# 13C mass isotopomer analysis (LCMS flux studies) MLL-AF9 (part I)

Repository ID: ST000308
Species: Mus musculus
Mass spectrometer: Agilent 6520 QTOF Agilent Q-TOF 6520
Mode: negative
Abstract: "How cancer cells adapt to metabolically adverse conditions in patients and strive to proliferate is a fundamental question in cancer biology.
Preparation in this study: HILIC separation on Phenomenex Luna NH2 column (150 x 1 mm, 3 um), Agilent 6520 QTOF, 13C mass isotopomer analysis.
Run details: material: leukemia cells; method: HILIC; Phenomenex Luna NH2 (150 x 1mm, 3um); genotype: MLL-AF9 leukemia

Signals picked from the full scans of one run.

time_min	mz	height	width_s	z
6.47	445.129	1.2e3	23	-
6.49	128.034	3.3e3	48	-
6.49	847.605	1.3e3	20	-
6.49	270.081	1.2e3	14	-
6.51	207.068	5.9e3	291	-
6.51	850.496	3.1e3	57	1
6.51	269.078	3.0e3	46	-
6.52	845.573	2.5e3	77	-
6.52	713.495	1.6e3	102	-
6.52	360.118	1.4e3	33	-
6.54	227.200	1.7e3	96	-
6.54	853.503	1.4e3	41	-
6.56	345.112	2.9e3	18	-
6.56	286.100	2.1e3	89	-
6.56	199.169	1.5e3	96	-
6.56	692.652	1.3e3	57	-
6.56	304.051	1.3e3	15	-
6.56	208.069	1.3e3	33	-
6.57	146.081	2.7e3	42	-
6.57	467.170	2.0e3	63	-
6.57	828.557	1.3e3	7	-
6.59	680.615	1.5e3	66	-
6.61	844.554	3.7e3	124	-
6.62	177.026	2.3e3	12	-
6.62	708.645	1.6e3	78	-
6.62	850.595	1.4e3	13	1
6.62	744.545	1.3e3	44	-
6.64	802.539	3.2e3	22	1
6.64	888.583	1.5e3	27	-
6.66	221.092	2.3e3	17	-
6.67	271.098	5.4e3	98	-
6.67	466.173	4.3e3	90	-
6.69	211.079	2.1e3	72	-
6.71	293.159	1.7e3	9	-
6.71	223.028	1.3e3	49	-
6.72	690.635	1.4e3	45	-
6.74	241.118	2.8e3	16	-
6.74	826.548	1.8e3	8	-
6.76	601.232	2.1e3	47	-
6.76	193.053	1.4e3	52	-
6.79	845.582	2.7e3	11	-
6.79	345.108	2.4e3	13	-
6.79	231.134	1.4e3	17	-
6.81	852.515	1.5e3	16	-
6.81	884.563	1.3e3	8	-
6.81	317.117	1.2e3	5	-
6.84	196.028	2.3e3	18	-
6.87	214.143	2.0e3	14	-
6.89	392.088	3.2e3	19	-
6.89	701.578	1.4e3	38	-
6.89	905.571	1.4e3	30	-
6.92	856.557	4.8e3	42	-
6.92	829.552	1.5e3	29	-
6.94	752.554	1.4e3	63	-
6.94	939.529	1.3e3	59	-
6.94	158.081	1.3e3	97	-
6.96	172.061	2.0e3	18	-
6.96	289.056	1.9e3	50	-
6.96	271.149	1.7e3	12	-
6.96	690.632	1.2e3	18	-
6.97	857.554	2.2e3	46	1
6.97	410.126	1.7e3	41	-
6.99	128.039	1.8e3	17	-
6.99	317.120	1.5e3	12	-
7.01	445.131	1.8e3	66	-
7.01	236.174	1.3e3	5	-
7.01	261.057	1.2e3	35	-
7.04	181.069	3.5e3	44	-
7.04	251.102	2.3e3	30	-
7.04	388.824	1.5e3	103	-
7.04	395.088	1.5e3	7	1
7.04	163.039	1.4e3	32	-
7.04	439.068	1.4e3	21	-
7.06	293.077	1.9e3	24	-
7.06	761.561	1.6e3	12	-
7.07	479.176	2.0e3	7	-
7.07	424.790	1.5e3	31	-
7.07	1028.566	1.2e3	46	1
7.09	383.107	3.5e3	35	-
7.09	399.050	1.5e3	19	-
7.09	777.556	1.4e3	15	-
7.11	883.571	5.6e3	46	-
7.12	1007.584	2.6e3	37	-
7.12	670.603	1.2e3	36	-
7.14	317.117	1.8e3	27	1
7.16	271.153	1.9e3	20	-
7.16	503.095	1.6e3	16	-
7.16	980.568	1.5e3	32	-
7.16	288.975	1.2e3	35	-
7.17	884.571	2.0e3	38	-
7.17	903.151	1.8e3	23	-
7.17	677.540	1.7e3	6	-
7.17	1132.602	1.7e3	22	1
7.17	395.092	1.6e3	37	-
7.17	588.479	1.5e3	22	-
7.19	668.606	2.5e3	73	-
7.19	327.032	2.4e3	25	-
7.19	660.583	2.0e3	54	-
7.21	764.543	1.7e3	14	-
7.21	249.160	1.3e3	14	-
7.22	465.164	4.2e3	13	-
7.22	250.023	3.1e3	20	-
7.22	653.119	2.9e3	33	-
7.22	646.046	2.8e3	23	-
7.22	778.135	2.5e3	24	1
7.22	560.477	2.4e3	47	1
7.22	667.603	1.4e3	54	-
7.22	642.591	1.4e3	110	-
7.22	1032.588	1.4e3	16	1
7.24	506.123	4.0e3	27	-
7.24	523.029	2.7e3	24	-
7.24	1131.599	2.5e3	22	-
7.24	898.073	1.4e3	19	-
7.24	502.082	1.4e3	18	-
7.24	1021.092	1.3e3	19	-
7.24	733.550	1.2e3	41	-
7.26	756.153	5.4e3	22	1
7.26	740.548	4.7e3	48	1
7.26	771.061	4.6e3	20	-
7.26	871.554	2.5e3	52	-
7.26	515.150	2.2e3	49	-
7.26	522.103	1.9e3	24	-
7.26	1032.593	1.6e3	19	-
7.26	687.604	1.5e3	68	-
7.26	829.285	1.3e3	58	-
7.26	669.612	1.2e3	33	-
7.27	881.168	4.2e3	18	1
7.27	273.000	3.5e3	35	-
7.27	374.036	3.3e3	20	-
7.27	666.598	2.8e3	56	-
7.27	999.109	2.2e3	14	1
7.27	1006.183	2.1e3	15	1
7.27	1131.198	1.9e3	15	1
7.27	846.615	1.8e3	10	-
7.27	761.549	1.6e3	31	-
7.27	390.825	1.6e3	105	-
7.27	773.061	1.5e3	19	-
7.27	1124.126	1.2e3	14	-
7.29	79.957	5.5e3	29	-
7.29	908.585	4.3e3	40	-
7.29	251.019	4.2e3	21	-
7.29	537.005	2.7e3	22	-
7.29	396.017	1.5e3	21	-
7.29	748.535	1.3e3	19	-
7.29	1008.579	1.3e3	53	-
7.29	133.051	1.2e3	59	-
7.31	896.074	2.7e3	20	-
7.31	763.227	1.3e3	34	-
7.32	1006.584	4.3e3	31	-
7.32	845.565	3.3e3	66	-
7.32	626.064	2.5e3	14	-
7.32	610.486	1.8e3	47	-
7.32	127.007	1.7e3	24	-
7.34	620.451	1.9e3	16	-
7.34	827.574	1.5e3	34	-
7.36	272.005	2.9e3	29	-
7.36	659.575	2.5e3	45	-
7.37	528.104	2.7e3	39	-
7.37	417.999	2.5e3	36	-
7.37	543.015	2.4e3	34	-
7.37	271.151	1.5e3	19	-
7.39	892.588	1.3e3	26	-
7.41	864.560	2.9e3	40	-
7.41	889.569	2.4e3	42	-
7.41	701.518	1.4e3	14	-
7.41	558.464	1.3e3	39	-
7.42	815.559	1.4e3	25	-
7.44	274.051	1.3e3	45	-
7.44	730.471	1.2e3	37	-
7.47	838.541	4.1e3	40	1
7.47	912.568	3.4e3	43	1
7.47	891.589	1.8e3	26	-
7.47	439.069	1.8e3	31	-
7.47	251.099	1.7e3	9	-
7.47	503.095	1.6e3	32	1
7.49	646.453	3.1e3	40	-
7.49	183.962	2.9e3	60	-
7.49	243.082	2.7e3	58	-
7.49	701.509	1.5e3	7	-
7.51	751.552	1.5e3	56	-
7.51	727.992	1.2e3	20	-
7.52	811.523	3.2e3	41	-
7.52	832.517	2.8e3	31	-
7.52	873.448	1.7e3	27	1
7.52	675.480	1.5e3	43	-
7.52	827.579	1.4e3	20	-
7.54	659.565	2.6e3	27	-
7.57	749.533	3.2e3	53	-
7.59	367.242	4.4e3	52	-
7.59	935.559	4.4e3	28	-
7.59	750.547	2.7e3	49	-
7.59	847.546	2.4e3	45	-
7.59	846.606	2.1e3	14	-
7.59	701.512	1.5e3	21	-
7.59	232.922	1.2e3	16	-
7.61	168.042	2.3e3	28	-
7.61	872.562	1.8e3	40	-
7.61	132.012	1.5e3	35	-
7.61	1009.582	1.3e3	24	-
7.62	289.059	1.5e3	17	-
7.64	293.075	2.9e3	31	-
7.64	756.513	2.0e3	16	-
7.64	227.104	1.3e3	16	-
7.64	744.516	1.3e3	9	1
7.66	726.521	6.0e3	46	-
7.66	985.576	6.0e3	29	-
7.66	217.119	3.1e3	23	-
7.66	982.568	2.7e3	29	-
7.66	327.031	2.2e3	59	-
7.66	876.543	1.4e3	26	-
7.66	295.068	1.3e3	12	-
7.67	647.466	1.5e3	39	-
7.67	359.112	1.3e3	11	-
7.67	849.643	1.2e3	15	-
7.69	821.546	5.3e3	104	1
7.69	143.109	2.0e3	12	-
7.69	936.562	1.8e3	29	-
7.69	789.533	1.5e3	37	-
7.69	329.092	1.3e3	68	-
7.69	215.034	1.2e3	14	-
7.71	960.572	5.2e3	25	-
7.71	844.573	3.6e3	41	-
7.71	678.454	2.3e3	43	-
7.71	633.509	1.9e3	13	-
7.71	677.538	1.9e3	39	-
7.71	208.935	1.5e3	17	-
7.72	805.558	2.8e3	47	-
7.72	727.526	2.7e3	44	-
7.72	932.555	2.0e3	27	-
7.72	720.495	1.9e3	53	1
7.72	272.983	1.2e3	14	-
7.72	908.543	1.2e3	11	-
7.74	808.518	4.8e3	60	-
7.74	762.512	4.7e3	88	1
7.74	270.976	3.6e3	10	1
7.74	251.103	3.0e3	15	-
7.74	986.579	2.7e3	28	-
7.74	258.920	1.9e3	27	-
7.74	848.620	1.8e3	17	-
7.76	676.459	4.6e3	39	-
7.76	320.124	3.3e3	19	-
7.76	728.539	2.6e3	99	-
7.76	369.240	2.4e3	49	-
7.76	812.530	2.1e3	76	-
7.76	702.540	1.9e3	73	-
7.76	272.979	1.7e3	10	-
7.77	961.575	4.1e3	25	1
7.77	298.988	2.8e3	17	-
7.77	309.081	2.3e3	21	1
7.77	218.092	2.1e3	6	-
7.77	958.570	1.9e3	26	-
7.77	368.245	1.5e3	51	-
7.77	876.560	1.3e3	9	-
7.77	580.155	1.2e3	41	-
7.79	783.504	5.5e3	44	-
7.79	873.567	4.3e3	20	1
7.79	298.990	3.1e3	8	-
7.79	788.526	3.0e3	89	-
7.79	581.150	2.2e3	21	-
7.79	907.548	2.0e3	10	-
7.79	503.171	1.5e3	19	-
7.79	834.537	1.4e3	6	-
7.81	634.519	5.0e3	18	1
7.81	173.092	3.5e3	14	-
7.81	198.990	2.8e3	11	-
7.81	278.113	2.2e3	20	-
7.81	582.155	1.7e3	25	-
7.82	216.068	5.7e3	39	-
7.82	872.576	1.8e3	25	-
7.82	765.548	1.8e3	17	-
7.82	722.509	1.2e3	44	-
7.84	217.118	4.7e3	22	-
7.84	392.118	1.9e3	18	-
7.89	289.061	1.6e3	17	-
7.89	756.534	1.4e3	51	-
7.91	750.555	2.8e3	41	-
7.91	89.024	2.7e3	27	-
7.91	848.610	1.2e3	6	-
7.92	536.503	3.0e3	53	1
7.92	791.565	1.4e3	37	-
7.94	826.594	4.9e3	58	1
7.94	846.589	2.4e3	24	-
7.94	496.189	2.4e3	27	-
7.96	628.542	4.8e3	27	1
7.96	581.142	1.6e3	12	-
7.99	495.186	6.0e3	28	-
8.01	114.053	1.3e3	25	-
8.02	148.990	3.0e3	17	-
8.02	119.041	2.6e3	18	-
8.02	442.221	1.7e3	14	-
8.02	225.024	1.5e3	31	-
8.02	192.997	1.2e3	37	-
8.04	115.021	6.1e3	30	-
8.04	114.024	1.7e3	27	-
8.04	872.590	1.7e3	14	-
8.04	138.019	1.2e3	59	-
8.06	117.027	2.7e3	26	-
8.06	288.984	1.6e3	32	-
8.07	201.036	1.4e3	15	-
8.07	171.029	1.3e3	8	-
8.09	848.621	1.4e3	19	-
8.09	853.607	1.2e3	19	-
8.11	497.191	2.8e3	30	-
8.11	581.149	1.5e3	13	-
8.11	224.020	1.3e3	34	-
8.11	600.499	1.2e3	7	-
8.12	828.574	5.4e3	76	1
8.12	74.025	3.0e3	38	-
8.14	309.082	1.5e3	18	-
8.14	832.590	1.2e3	8	-
8.16	790.554	2.2e3	46	-
8.16	215.071	1.5e3	11	-
8.16	345.095	1.4e3	19	-
8.17	217.072	1.4e3	13	-
8.19	830.576	2.8e3	114	-
8.19	218.081	2.0e3	5	-
8.19	872.585	1.4e3	13	-
8.22	852.610	2.2e3	71	-
8.22	302.048	1.7e3	7	-
8.24	289.058	1.6e3	13	-
8.24	846.608	1.4e3	12	-
8.26	677.459	2.1e3	37	-
8.26	181.048	2.1e3	16	-
8.27	345.097	1.4e3	12	-
8.27	445.135	1.4e3	18	-
8.29	597.527	3.5e3	59	-
8.29	190.058	2.6e3	6	-
8.31	119.039	3.4e3	17	-
8.31	853.611	1.4e3	6	-
8.32	599.500	3.4e3	84	1
8.32	326.034	1.2e3	27	-
8.36	260.980	1.4e3	24	-
8.37	244.130	2.2e3	51	-
8.37	267.143	1.4e3	13	-
8.37	677.543	1.4e3	9	-
8.37	872.577	1.4e3	38	-
8.37	687.609	1.3e3	23	-
8.39	172.060	2.2e3	11	-
8.39	848.634	1.6e3	24	-
8.39	846.625	1.6e3	5	-
8.39	629.277	1.6e3	36	-
8.39	677.535	1.4e3	23	-
8.39	598.521	1.3e3	49	-
8.39	845.577	1.2e3	42	-
8.41	465.156	3.3e3	75	1
8.42	659.576	2.3e3	98	-
8.42	689.494	1.7e3	25	-
8.42	660.585	1.7e3	86	-
8.42	181.040	1.5e3	8	-
8.42	204.024	1.4e3	12	-
8.42	176.044	1.4e3	22	-
8.42	578.496	1.3e3	49	-
8.44	871.573	2.3e3	91	-
8.44	249.974	1.4e3	116	-
8.46	345.089	1.6e3	14	-
8.46	831.578	1.4e3	90	1
8.47	172.094	2.2e3	58	-
8.47	889.604	2.2e3	29	-
8.47	271.097	2.1e3	9	-
8.47	844.580	1.8e3	11	-
8.47	650.463	1.7e3	36	-
8.47	329.085	1.5e3	11	-
8.47	849.621	1.5e3	7	-
8.49	289.056	1.7e3	13	-
8.49	171.039	1.7e3	26	-
8.51	141.016	1.9e3	59	-
8.51	126.018	1.9e3	42	-
8.52	687.603	1.2e3	82	-
8.56	437.265	4.4e3	17	-
8.56	579.078	1.6e3	112	-
8.56	199.168	1.3e3	28	-
8.56	677.542	1.2e3	38	-
8.57	582.256	2.2e3	18	1
8.57	734.497	1.7e3	76	-
8.57	199.067	1.5e3	13	-
8.57	152.995	1.4e3	25	-
8.57	853.606	1.2e3	35	-
8.59	546.280	2.3e3	17	-
8.59	510.317	1.9e3	12	-
8.61	160.060	2.4e3	49	-
8.62	688.491	4.2e3	178	-
8.62	302.055	2.4e3	31	-
8.62	807.561	1.6e3	154	-
8.62	256.234	1.2e3	52	-
8.64	655.341	1.5e3	53	-
8.64	438.269	1.3e3	18	-
8.66	864.561	2.2e3	128	-
8.66	214.028	1.4e3	28	-
8.69	203.100	3.4e3	54	1
8.69	130.991	1.5e3	28	-
8.69	840.415	1.5e3	12	-
8.69	786.522	1.4e3	78	-
8.69	544.266	1.2e3	20	-
8.71	522.282	2.8e3	19	-
8.71	329.088	1.9e3	37	-
8.72	212.022	3.5e3	38	-
8.72	227.064	3.1e3	32	-
8.72	218.992	2.5e3	34	-
8.72	371.071	2.5e3	35	-
8.72	204.022	1.8e3	43	-
